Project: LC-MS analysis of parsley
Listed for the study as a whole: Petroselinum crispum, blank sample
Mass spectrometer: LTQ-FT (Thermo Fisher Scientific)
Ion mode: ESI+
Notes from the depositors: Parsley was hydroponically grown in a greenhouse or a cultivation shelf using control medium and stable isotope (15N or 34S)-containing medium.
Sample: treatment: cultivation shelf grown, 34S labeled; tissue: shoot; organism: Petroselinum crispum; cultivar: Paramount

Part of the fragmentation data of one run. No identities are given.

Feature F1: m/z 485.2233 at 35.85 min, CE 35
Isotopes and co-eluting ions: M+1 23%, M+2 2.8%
m/z,Relative intensity
339.032,100
320.897,79
467.167,21
308.859,20
323.262,18
439.098,7
163.103,7
320.062,6
444.162,5
250.039,5
172.028,4
338.401,3

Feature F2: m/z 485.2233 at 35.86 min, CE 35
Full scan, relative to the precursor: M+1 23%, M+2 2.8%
m/z,Relative intensity
160.946,100
144.015,82
321.927,11
339.988,11
143.076,10
468.225,9
338.887,8
320.828,8
309.267,5
310.100,4
146.925,4
306.121,4
147.975,4
327.301,3
469.390,2
304.977,2

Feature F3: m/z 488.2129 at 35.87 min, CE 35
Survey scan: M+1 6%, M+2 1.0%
m/z,Relative intensity
160.973,100
144.027,81
162.011,23
145.055,17
143.127,10
327.284,5
469.274,3
341.134,3
470.234,2

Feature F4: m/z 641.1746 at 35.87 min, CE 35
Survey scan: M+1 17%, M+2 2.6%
m/z,Relative intensity
479.082,100
317.124,23

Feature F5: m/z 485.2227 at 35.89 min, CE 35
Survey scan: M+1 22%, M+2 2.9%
m/z,Relative intensity
339.059,100
320.850,85
466.761,64
147.071,54
309.142,28
163.008,25
421.812,21
353.361,18
305.230,18
336.813,17
337.882,14
449.401,12
460.490,11
470.175,7
145.132,7

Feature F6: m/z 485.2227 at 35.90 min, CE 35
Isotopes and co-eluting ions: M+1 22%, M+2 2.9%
m/z,Relative intensity
468.250,100
338.899,62
320.765,42
321.827,42
339.950,35
170.021,23
450.292,23
146.918,22
147.921,9
309.732,7
477.867,7
403.814,7
322.769,6
238.185,6
223.897,6
400.359,6
152.112,6
467.045,5
305.213,5
242.898,4
287.116,4
306.182,4
163.025,4
441.243,4
143.968,3
290.944,3
235.168,3
360.218,3

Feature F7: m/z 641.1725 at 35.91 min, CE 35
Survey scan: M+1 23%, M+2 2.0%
m/z,Relative intensity
479.053,100
317.107,24

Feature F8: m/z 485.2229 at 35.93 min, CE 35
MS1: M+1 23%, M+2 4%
m/z,Relative intensity
338.805,100
308.774,56
321.005,44
395.361,27
448.775,24
305.117,20
431.075,18
467.330,18
353.263,14
351.238,14
441.412,13
425.452,10
295.305,10

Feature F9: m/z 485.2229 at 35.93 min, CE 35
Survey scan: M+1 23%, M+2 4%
m/z,Relative intensity
468.336,100
320.850,39
322.039,37
340.034,29
339.117,28
146.878,28
450.309,19
356.310,18
170.050,18
306.228,17
310.000,17
162.959,13
308.319,12
152.068,10
477.663,9
147.911,7
309.273,6
426.176,6
338.111,5
440.531,5
424.473,5
355.111,4
164.975,4
324.254,3
322.736,3
304.942,3
389.351,2
242.934,2

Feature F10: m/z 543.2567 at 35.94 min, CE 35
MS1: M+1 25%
m/z,Relative intensity
161.031,100
378.233,6
525.220,6
524.151,5
379.182,4
381.217,4

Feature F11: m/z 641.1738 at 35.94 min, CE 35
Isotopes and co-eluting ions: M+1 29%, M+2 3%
m/z,Relative intensity
479.087,100
317.203,24

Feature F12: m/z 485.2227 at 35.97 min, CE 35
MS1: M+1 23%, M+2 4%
m/z,Relative intensity
468.317,100
338.871,77
320.879,72
339.941,36
321.915,36
308.828,36
146.998,28
450.343,17
305.076,14
467.249,14
169.933,13
305.968,11
322.974,9
356.240,9
309.878,9
442.059,9
324.160,8
147.969,7
152.110,5
163.967,4
369.652,4
432.390,3
238.115,2
476.893,2
231.077,2
440.987,2
362.206,2

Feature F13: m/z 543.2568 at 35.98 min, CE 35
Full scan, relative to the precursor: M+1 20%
m/z,Relative intensity
161.049,100
379.132,13
381.166,9
378.165,8
524.152,6
367.086,6
525.243,5
534.343,4

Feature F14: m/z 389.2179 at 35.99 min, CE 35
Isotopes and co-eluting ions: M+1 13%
m/z,Relative intensity
227.087,100
371.273,57
379.880,30
191.042,26
209.267,23
345.265,13
366.660,8
245.017,7
372.132,6
343.364,6
327.157,6
374.898,5
303.108,5
125.051,5
361.069,4
300.165,4
266.189,4
225.123,4
120.135,4
353.830,3
123.104,3
144.054,3
242.083,3
347.269,3

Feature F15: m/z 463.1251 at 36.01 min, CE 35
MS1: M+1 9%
m/z,Relative intensity
301.090,100

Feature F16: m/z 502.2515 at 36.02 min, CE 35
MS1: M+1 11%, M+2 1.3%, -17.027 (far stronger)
m/z,Relative intensity
484.339,100
459.429,81
420.360,48
427.154,46
322.251,40
486.463,40
277.247,23
341.249,23
456.267,21
161.037,19
377.207,19
415.289,17

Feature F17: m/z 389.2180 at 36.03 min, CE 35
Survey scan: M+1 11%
m/z,Relative intensity
227.098,100
371.229,49
191.112,13
209.077,12
372.385,9
345.133,5
188.947,5
173.036,4
305.218,4
206.929,3
353.308,3
380.823,3
314.341,3
198.137,3
282.180,3
367.010,2
300.310,2
262.247,2
222.175,2
343.348,2
205.058,2
220.053,2
315.108,2
322.981,2
331.279,2

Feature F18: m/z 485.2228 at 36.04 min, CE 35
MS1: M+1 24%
m/z,Relative intensity
161.048,100
144.060,86
468.176,18
321.865,12
338.961,12
339.901,11
142.965,7
320.947,6
469.168,6
146.983,5
322.927,5
306.184,3
148.079,3
304.912,2
450.335,2
310.229,2
170.097,2
440.852,2

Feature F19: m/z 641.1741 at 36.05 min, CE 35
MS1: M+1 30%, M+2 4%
m/z,Relative intensity
480.220,100
479.069,40
318.177,18
317.117,15
462.220,3

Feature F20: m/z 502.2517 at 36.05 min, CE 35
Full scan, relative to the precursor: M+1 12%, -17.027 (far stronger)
m/z,Relative intensity
484.184,100
425.367,29
479.358,27
411.135,24
441.111,19
443.481,17
431.485,14
369.191,13
374.270,13
448.755,12
400.383,12
277.151,12
458.336,11
438.278,10
208.127,10
352.055,10
333.415,9
427.056,8
402.216,6
218.108,6

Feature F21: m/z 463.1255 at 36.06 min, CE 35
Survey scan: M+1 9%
m/z,Relative intensity
301.104,100

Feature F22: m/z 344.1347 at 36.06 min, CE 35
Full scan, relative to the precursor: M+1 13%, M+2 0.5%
m/z,Relative intensity
164.976,100
146.944,65
165.970,47
148.031,30
308.929,16
310.058,16
180.057,13
181.977,9
183.028,6
180.974,4
301.217,3
327.136,2
289.012,2

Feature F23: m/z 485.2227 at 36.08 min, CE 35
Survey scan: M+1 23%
m/z,Relative intensity
161.067,100
143.952,95
468.297,17
322.014,10
339.949,10
469.289,9
322.987,9
146.945,6
309.946,5
338.903,5
320.994,5
335.177,5
142.979,4
340.938,4
422.989,4
356.121,4
306.168,4
308.858,3
357.016,3
460.881,2

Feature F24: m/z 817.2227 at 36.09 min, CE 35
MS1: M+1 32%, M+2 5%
m/z,Relative intensity
287.073,100

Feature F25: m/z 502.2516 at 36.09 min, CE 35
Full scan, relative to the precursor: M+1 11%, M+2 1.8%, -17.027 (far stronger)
m/z,Relative intensity
484.250,100
472.931,16
392.471,13
466.319,9
340.358,9
493.543,9
263.168,8
412.333,8
287.256,8
486.394,8
456.518,7
345.087,6
465.423,6
445.000,6
172.921,5
369.067,4

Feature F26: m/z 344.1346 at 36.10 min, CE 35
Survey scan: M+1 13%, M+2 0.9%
m/z,Relative intensity
164.966,100
146.928,57
166.027,56
147.997,38
309.044,15
310.043,13
179.975,12
182.041,8
183.025,5
181.050,4
327.240,4
301.250,2
289.163,2

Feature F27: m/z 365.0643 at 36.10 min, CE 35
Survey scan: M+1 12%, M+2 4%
m/z,Relative intensity
347.313,100
201.018,35
346.335,26
203.125,24
319.210,22
202.188,22
262.961,20
304.802,13
307.096,13
293.275,13
356.236,12
286.881,8
279.281,7
262.035,7
312.038,7
275.298,7
225.085,6
246.934,6
333.049,6
290.349,5
161.158,5
163.213,5
301.214,5
270.285,5
260.030,5
276.713,5
303.969,5
232.927,4

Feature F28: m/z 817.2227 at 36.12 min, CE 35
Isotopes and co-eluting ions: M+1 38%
m/z,Relative intensity
287.121,100

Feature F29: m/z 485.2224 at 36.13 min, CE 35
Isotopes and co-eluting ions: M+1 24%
m/z,Relative intensity
161.014,100
143.975,87
468.175,36
340.033,21
321.842,21
469.348,17
356.233,15
320.982,15
338.996,14
146.821,12
335.304,10
325.176,10
322.867,9
341.046,8
305.303,6
309.938,6
309.088,6
310.836,5
451.284,5
148.009,5
162.924,4
307.324,4
450.149,4
142.884,4
444.049,3
443.287,3
459.326,3
398.127,3

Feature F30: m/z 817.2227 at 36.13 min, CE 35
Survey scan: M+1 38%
m/z,Relative intensity
287.092,100
288.066,9

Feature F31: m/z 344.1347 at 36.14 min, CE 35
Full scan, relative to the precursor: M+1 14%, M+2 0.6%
m/z,Relative intensity
164.965,100
146.908,65
165.951,46
147.937,28
309.009,17
180.048,14
310.028,11
181.944,10
182.947,5
180.982,4
326.680,4
301.105,4
289.145,3

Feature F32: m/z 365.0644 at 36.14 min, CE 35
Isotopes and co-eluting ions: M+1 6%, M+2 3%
m/z,Relative intensity
347.241,100
200.898,82
346.315,59
202.159,23
202.983,22
356.127,19
305.241,15
275.098,14
345.117,13
266.269,13
189.071,13
282.237,9
259.048,8
217.271,8
260.132,7
217.913,7
181.168,6
333.667,6
235.056,6
304.342,6
171.076,6
315.224,6
319.243,6
160.012,5
311.222,5
274.234,4
219.209,4
233.153,4

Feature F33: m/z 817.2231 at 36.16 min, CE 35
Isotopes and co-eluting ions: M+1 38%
m/z,Relative intensity
287.092,100

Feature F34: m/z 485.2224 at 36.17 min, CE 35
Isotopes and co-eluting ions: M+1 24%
m/z,Relative intensity
161.102,100
144.067,80
325.261,51
468.349,32
469.262,29
338.789,27
339.928,22
356.248,17
340.925,15
322.396,13
335.112,11
323.025,11
311.052,10
443.368,9
309.982,9
306.200,9
305.085,7
143.038,5
451.284,5
307.265,5
303.804,4
422.155,4
169.830,4
320.330,4
412.415,3
329.368,3
399.198,3
145.172,3

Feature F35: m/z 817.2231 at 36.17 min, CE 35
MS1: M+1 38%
m/z,Relative intensity
287.095,100
288.177,9

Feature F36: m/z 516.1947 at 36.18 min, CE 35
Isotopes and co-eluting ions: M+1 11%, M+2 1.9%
m/z,Relative intensity
424.918,100
406.916,92
304.902,56
230.879,41
388.929,41
248.989,22
302.865,16
472.378,14
287.109,11
261.101,6
340.174,6
285.046,6
405.918,6
424.241,6
443.339,6
498.341,5
320.373,5
370.892,5
480.554,5
321.009,4
463.092,3
354.250,3
212.918,3
248.026,3
481.253,3
455.316,2

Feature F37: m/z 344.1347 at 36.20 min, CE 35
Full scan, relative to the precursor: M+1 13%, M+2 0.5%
m/z,Relative intensity
164.928,100
146.932,68
308.970,16
179.989,11
181.892,10
308.294,2

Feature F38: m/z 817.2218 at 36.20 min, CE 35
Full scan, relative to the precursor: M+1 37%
m/z,Relative intensity
287.096,100
288.110,8

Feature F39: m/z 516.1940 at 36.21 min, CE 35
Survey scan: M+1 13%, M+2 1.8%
m/z,Relative intensity
424.992,100
407.048,70
305.016,44
230.887,43
389.081,38
248.918,25
406.411,21
424.304,16
302.909,13
472.278,12
287.121,10
260.999,8
320.728,7
443.381,7
388.459,5
310.258,5
498.306,4
340.092,3
285.008,3
371.134,2
353.249,2

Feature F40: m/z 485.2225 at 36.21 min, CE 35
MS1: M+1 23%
m/z,Relative intensity
161.074,100
468.149,94
320.913,85
335.220,82
144.003,81
340.054,76
321.860,74
325.276,73
469.312,62
147.036,56
309.902,50
338.960,50
356.227,38
324.256,33
148.048,31
341.119,26
306.127,24
305.141,19
450.281,18
143.010,15
459.367,12
302.375,9
311.076,9
454.295,8
307.074,8
275.099,7
362.936,7
336.149,7

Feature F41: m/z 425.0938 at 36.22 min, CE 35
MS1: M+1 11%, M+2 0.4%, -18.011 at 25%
m/z,Relative intensity
407.193,100
406.456,42
302.240,35
337.219,34
379.077,29
318.292,27
304.179,26
262.020,26
301.127,24
320.293,16
260.147,16
278.301,16
303.038,12
388.696,10
218.097,10
230.886,9
319.184,9
381.309,8
263.237,8
361.135,8
336.189,7
147.963,7
285.021,7
286.240,7
221.149,7
352.007,7
402.887,7
198.905,6

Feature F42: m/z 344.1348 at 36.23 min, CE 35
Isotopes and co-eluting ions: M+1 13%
m/z,Relative intensity
164.986,100
146.947,67
308.885,19
179.982,11
181.920,9

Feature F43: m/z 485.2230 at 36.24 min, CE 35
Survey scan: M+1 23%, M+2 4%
m/z,Relative intensity
325.228,100
468.195,64
338.809,55
339.968,50
335.162,49
321.868,47
161.008,43
144.105,41
469.351,37
443.330,30
320.836,29
356.176,24
305.781,22
146.971,21
310.075,15
441.045,14
148.039,13
450.192,8
163.098,7
308.867,7
323.855,7
245.036,7
403.360,7
311.241,6
353.403,6
452.207,6
399.065,5
170.208,5

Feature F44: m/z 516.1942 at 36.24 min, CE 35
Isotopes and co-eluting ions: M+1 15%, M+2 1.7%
m/z,Relative intensity
424.836,100
407.155,81
304.940,56
389.016,47
230.928,43
248.871,19
406.360,18
302.966,17
472.358,12
320.823,9
260.990,8
287.087,7
498.423,6
443.285,6
283.167,6
371.178,4
339.942,3
242.971,3
213.062,3
480.951,3
507.471,3
266.950,2
159.148,2
462.880,2

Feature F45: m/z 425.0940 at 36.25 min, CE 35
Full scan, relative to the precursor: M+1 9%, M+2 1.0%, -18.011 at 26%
m/z,Relative intensity
407.238,100
301.254,61
406.300,45
388.892,35
318.295,25
278.194,23
379.468,19
337.088,16
302.193,16
262.043,12
343.286,12
320.197,11
245.000,10
260.196,9
304.161,8
401.738,8
285.113,7
380.246,7
147.864,7
303.209,6
261.026,6
231.142,5
286.330,5
243.060,5
359.877,5
366.446,5
262.982,4
369.249,4

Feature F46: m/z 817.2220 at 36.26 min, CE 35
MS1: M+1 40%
m/z,Relative intensity
287.083,100
288.083,70
289.028,14

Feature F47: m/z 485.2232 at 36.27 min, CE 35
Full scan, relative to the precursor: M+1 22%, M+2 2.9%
m/z,Relative intensity
335.250,100
338.887,54
351.139,36
315.313,28
472.849,28
467.478,27
321.309,19
405.304,17
305.062,16
424.446,16
441.192,15
308.669,14
431.404,12
263.102,11
170.128,11
163.010,10
333.159,9
145.036,7

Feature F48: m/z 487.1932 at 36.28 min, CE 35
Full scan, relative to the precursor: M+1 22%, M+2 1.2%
m/z,Relative intensity
325.110,100
469.296,12
143.994,10
334.952,7
160.901,6
322.879,4
442.201,3
322.008,3
443.097,3

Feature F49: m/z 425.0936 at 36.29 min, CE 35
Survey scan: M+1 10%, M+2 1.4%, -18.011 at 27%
m/z,Relative intensity
407.215,100
406.475,52
301.244,43
263.081,24
278.130,20
388.956,19
216.157,17
371.253,12
416.305,11
378.290,10
311.346,10
343.799,9
381.337,9
244.238,9
324.950,8
336.219,8
360.820,8
302.202,7
217.141,7
379.328,7
325.712,5
321.352,5
338.167,5
354.236,4
305.312,4
400.476,4
328.218,4
163.148,4

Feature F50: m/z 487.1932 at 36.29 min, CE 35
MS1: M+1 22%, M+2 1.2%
m/z,Relative intensity
326.283,100
470.284,59
325.233,38
310.131,23
335.137,22
358.872,14
161.041,14
274.183,6
308.314,6
144.149,6
169.956,6
281.080,6
341.186,5
407.105,5
152.169,5
469.234,4
396.241,4
304.334,4
413.234,4
463.151,3
433.097,3
229.291,3
444.452,3
357.297,3
355.025,3
320.268,3
164.806,3
441.492,3

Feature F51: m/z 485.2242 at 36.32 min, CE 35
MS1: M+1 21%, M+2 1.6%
m/z,Relative intensity
335.216,100
467.381,29
333.078,26
353.164,16
370.217,14
468.342,12
426.965,10
440.902,9
362.060,8
262.285,8
457.455,8
429.320,8
476.103,8
403.285,7
427.690,7
453.112,7
383.229,6
375.299,6
455.264,4
